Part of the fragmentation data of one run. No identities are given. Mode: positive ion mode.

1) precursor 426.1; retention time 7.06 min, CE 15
{76.0, 100} / {80.5, 32} / {84.0, 37} / {91.1, 36} / {103.0, 26} / {116.0, 26} / {152.4, 63} / {162.0, 32}
{194.1, 24} / {197.4, 25} / {225.8, 26} / {232.2, 31} / {279.1, 36} / {280.1, 60}

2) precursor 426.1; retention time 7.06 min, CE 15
{76.0, 32} / {84.0, 14} / {87.0, 10} / {91.0, 29} / {92.1, 12} / {116.0, 16} / {130.0, 15} / {142.0, 15}
{144.0, 11} / {162.0, 24} / {176.0, 24} / {241.9, 11} / {245.0, 10} / {279.1, 100}

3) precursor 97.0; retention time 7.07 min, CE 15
{94.9, 100}

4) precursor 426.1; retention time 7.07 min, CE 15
{56.1, 12} / {66.3, 13} / {76.0, 68} / {84.0, 26} / {91.1, 30} / {116.0, 24} / {130.0, 13} / {142.0, 30}
{144.0, 17} / {162.0, 24} / {170.0, 14} / {176.0, 12} / {194.1, 29} / {279.1, 100}

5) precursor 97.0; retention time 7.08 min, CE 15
{91.3, 100}

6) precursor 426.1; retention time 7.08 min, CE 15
{76.0, 45} / {84.0, 12} / {91.0, 26} / {101.5, 16} / {116.0, 13} / {130.0, 12} / {142.0, 12} / {162.0, 21}
{176.0, 13} / {194.1, 22} / {222.0, 13} / {233.0, 15} / {279.1, 100} / {280.1, 15}

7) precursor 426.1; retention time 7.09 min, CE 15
{65.1, 20} / {76.0, 73} / {88.2, 22} / {91.1, 55} / {116.0, 45} / {142.0, 31} / {144.0, 24} / {162.0, 20}
{194.1, 21} / {194.1, 36} / {234.0, 19} / {279.1, 100} / {279.1, 47} / {280.1, 45}

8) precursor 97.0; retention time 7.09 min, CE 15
{63.8, 100} / {67.8, 89}

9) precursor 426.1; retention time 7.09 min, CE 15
{76.0, 52} / {84.0, 13} / {91.1, 23} / {116.0, 18} / {130.0, 12} / {142.0, 10} / {149.0, 9} / {162.0, 24}
{194.1, 13} / {215.0, 11} / {279.1, 100} / {280.1, 20} / {281.1, 9} / {296.4, 6}

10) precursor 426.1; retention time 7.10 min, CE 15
{76.0, 69} / {84.0, 24} / {88.0, 12} / {91.1, 34} / {116.0, 36} / {130.0, 11} / {133.1, 8} / {142.0, 12}
{162.0, 26} / {194.1, 33} / {222.0, 10} / {279.1, 100} / {281.1, 9} / {291.1, 8}

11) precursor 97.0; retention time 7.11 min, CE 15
{63.1, 59} / {94.8, 100}

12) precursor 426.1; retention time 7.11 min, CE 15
{76.0, 44} / {84.0, 17} / {91.1, 36} / {116.0, 28} / {130.0, 12} / {133.1, 11} / {142.0, 24} / {144.0, 24}
{162.0, 14} / {179.0, 13} / {185.4, 16} / {194.1, 46} / {279.1, 100} / {280.1, 20}

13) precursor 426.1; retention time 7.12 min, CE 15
{76.0, 75} / {91.1, 48} / {116.0, 31} / {130.0, 12} / {142.0, 14} / {162.0, 17} / {176.0, 12} / {194.1, 45}
{233.0, 16} / {279.1, 100} / {280.1, 31} / {281.1, 19} / {351.1, 18} / {426.1, 12}

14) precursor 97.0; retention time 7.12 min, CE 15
{83.5, 100} / {90.8, 49}

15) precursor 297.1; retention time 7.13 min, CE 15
{107.9, 100} / {130.2, 13} / {140.9, 17} / {144.9, 17} / {220.8, 11} / {255.9, 24} / {259.9, 16} / {282.0, 18}
{297.2, 10}

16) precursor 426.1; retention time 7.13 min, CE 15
{76.0, 29} / {84.0, 24} / {91.1, 42} / {116.0, 27} / {142.0, 26} / {144.0, 15} / {162.0, 18} / {176.0, 17}
{194.1, 38} / {215.0, 14} / {279.1, 100} / {280.1, 16} / {280.1, 12} / {281.1, 12}

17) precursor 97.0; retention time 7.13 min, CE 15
{93.2, 100}

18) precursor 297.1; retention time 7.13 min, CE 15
{91.1, 100} / {116.0, 47} / {128.9, 43} / {132.9, 46} / {146.1, 60} / {148.9, 66} / {181.0, 60} / {187.9, 48}
{191.9, 43} / {218.9, 80} / {224.1, 97} / {229.9, 66} / {232.9, 63} / {294.9, 74}

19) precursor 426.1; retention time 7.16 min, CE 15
{60.5, 8} / {75.9, 9} / {76.0, 39} / {91.1, 28} / {116.0, 19} / {130.0, 8} / {142.0, 9} / {142.0, 17}
{144.0, 12} / {162.0, 10} / {187.0, 7} / {194.1, 29} / {279.1, 100} / {280.1, 11}

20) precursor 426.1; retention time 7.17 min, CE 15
{76.0, 45} / {84.0, 15} / {91.0, 28} / {91.1, 38} / {116.0, 21} / {130.0, 19} / {142.0, 13} / {162.0, 26}
{176.0, 19} / {194.1, 19} / {222.0, 13} / {233.1, 13} / {279.1, 100} / {280.1, 16}

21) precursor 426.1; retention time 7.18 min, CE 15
{76.0, 36} / {84.0, 10} / {91.0, 29} / {108.2, 12} / {116.0, 36} / {130.0, 16} / {142.0, 38} / {162.0, 10}
{170.0, 12} / {176.0, 18} / {181.1, 14} / {194.1, 21} / {279.1, 100} / {280.1, 17}

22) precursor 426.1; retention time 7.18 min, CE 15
{76.0, 60} / {84.0, 17} / {91.0, 26} / {116.0, 24} / {142.0, 19} / {187.0, 8} / {194.1, 24} / {215.0, 6}
{245.0, 7} / {279.1, 100} / {280.1, 11} / {281.1, 14} / {292.3, 6} / {351.1, 11}

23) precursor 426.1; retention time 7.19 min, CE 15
{74.2, 14} / {76.0, 33} / {84.0, 13} / {91.1, 40} / {116.0, 16} / {142.0, 16} / {144.0, 15} / {157.6, 14}
{162.0, 24} / {176.0, 17} / {194.1, 20} / {233.0, 18} / {279.1, 100} / {280.1, 22}

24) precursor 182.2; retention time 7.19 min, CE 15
{65.0, 24} / {77.0, 41} / {101.0, 22} / {125.4, 21} / {140.9, 17} / {166.6, 24} / {182.2, 100} / {182.2, 25}

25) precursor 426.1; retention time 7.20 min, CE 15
{76.0, 20} / {84.0, 19} / {91.1, 59} / {116.0, 32} / {130.0, 9} / {130.0, 16} / {133.1, 15} / {142.0, 17}
{194.1, 29} / {222.0, 9} / {245.0, 11} / {245.0, 9} / {279.1, 100} / {280.1, 10}

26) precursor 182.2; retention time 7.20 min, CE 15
{98.0, 100} / {112.9, 45} / {127.9, 49} / {182.2, 61}

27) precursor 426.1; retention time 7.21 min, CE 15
{59.0, 13} / {76.0, 41} / {84.0, 27} / {91.1, 66} / {101.0, 23} / {116.0, 17} / {142.0, 13} / {162.0, 32}
{170.0, 14} / {194.1, 36} / {215.0, 19} / {233.0, 13} / {279.1, 100} / {280.1, 20}

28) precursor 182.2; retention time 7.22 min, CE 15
{98.0, 32} / {98.9, 35} / {112.1, 21} / {153.0, 40} / {153.4, 51} / {182.2, 100}

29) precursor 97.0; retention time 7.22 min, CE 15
{90.3, 100}

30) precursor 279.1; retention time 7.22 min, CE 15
{92.1, 5} / {133.0, 9} / {133.9, 6} / {154.1, 10} / {173.0, 9} / {176.0, 6} / {193.9, 6} / {201.0, 100}
{202.0, 5} / {220.9, 9} / {235.8, 25} / {269.9, 6} / {279.1, 22} / {279.1, 27}

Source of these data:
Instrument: Waters SYNAPT G2-S
